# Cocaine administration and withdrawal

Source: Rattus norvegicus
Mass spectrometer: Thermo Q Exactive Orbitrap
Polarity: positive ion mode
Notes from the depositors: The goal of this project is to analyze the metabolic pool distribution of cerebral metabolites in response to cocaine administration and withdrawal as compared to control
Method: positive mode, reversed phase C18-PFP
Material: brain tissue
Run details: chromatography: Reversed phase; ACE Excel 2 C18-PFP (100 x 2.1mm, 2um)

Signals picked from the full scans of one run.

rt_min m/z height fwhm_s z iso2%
5.99 411.7 1.1e6 4 1 2
5.99 810.2 1.1e6 3 - -
5.99 410.8 3.4e5 2 - -
5.99 802.6 3.1e5 3 - -
5.99 900.9 2.9e5 2 1 11
5.99 153.1 2.6e5 3 1 -
5.99 801.5 2.4e5 3 - -
5.99 264.9 2.2e5 3 1 -
5.99 619.6 1.9e5 3 - -
5.99 686.4 1.8e5 3 - -
5.99 410.1 1.6e5 3 - -
5.99 623.5 7.9e6 2 - -
5.99 625.5 4.1e6 3 - -
5.99 620.5 4.7e5 2 1 -
5.99 896.9 4.6e5 2 1 -
5.99 819.4 4.6e5 2 1 -
5.99 898.9 4.4e5 2 1 -
5.99 185.1 3.1e5 3 - -
5.99 690.0 2.7e5 2 - -
5.99 619.3 2.6e5 2 - -
5.99 426.3 2.4e5 3 - -
5.99 688.2 2.1e5 2 - -
5.99 817.0 2.0e5 2 - -
5.99 428.3 1.9e5 2 1 -
5.99 896.3 1.7e5 3 - -
5.99 695.5 1.6e5 2 1 -
5.99 815.8 1.4e5 2 - -
6.00 503.2 3.9e5 2 1 -
6.00 505.3 3.1e5 2 1 -
6.00 427.3 2.7e5 2 - -
6.00 689.2 2.1e5 2 - -
6.00 507.3 1.6e5 3 1 16
6.01 454.0 2.7e5 4 1 -
6.01 173.0 8.2e5 3 - -
6.01 204.8 5.8e5 2 - -
6.01 174.9 5.2e5 2 1 -
6.01 328.8 3.2e5 2 - -
6.01 326.7 2.9e5 2 - -
6.01 330.8 2.9e5 2 1 -
6.01 177.0 2.9e5 2 - -
6.01 208.7 2.8e5 2 - -
6.01 332.8 1.6e5 3 1 25
6.01 204.1 1.5e5 3 - -
6.02 206.7 3.7e5 2 - -
6.02 161.0 1.7e5 2 - -
6.13 612.2 3.7e5 4 1 17
6.14 608.3 2.0e5 15 1 -
6.17 338.4 1.5e5 2 1 8
6.22 282.7 1.8e5 11 - -
6.23 186.9 1.6e5 7 - -
6.28 139.1 2.8e5 6 - -
6.28 198.9 1.6e5 11 - -
6.28 145.1 3.7e5 11 - -
6.28 125.1 2.4e5 12 1 -
6.29 181.0 3.4e5 25 - -
6.29 182.0 2.8e5 5 1 -
6.29 180.3 1.8e5 24 - -
6.30 195.2 2.0e5 8 - -
6.32 195.8 1.0e6 10 1 9
6.38 96.8 5.7e5 12 - -
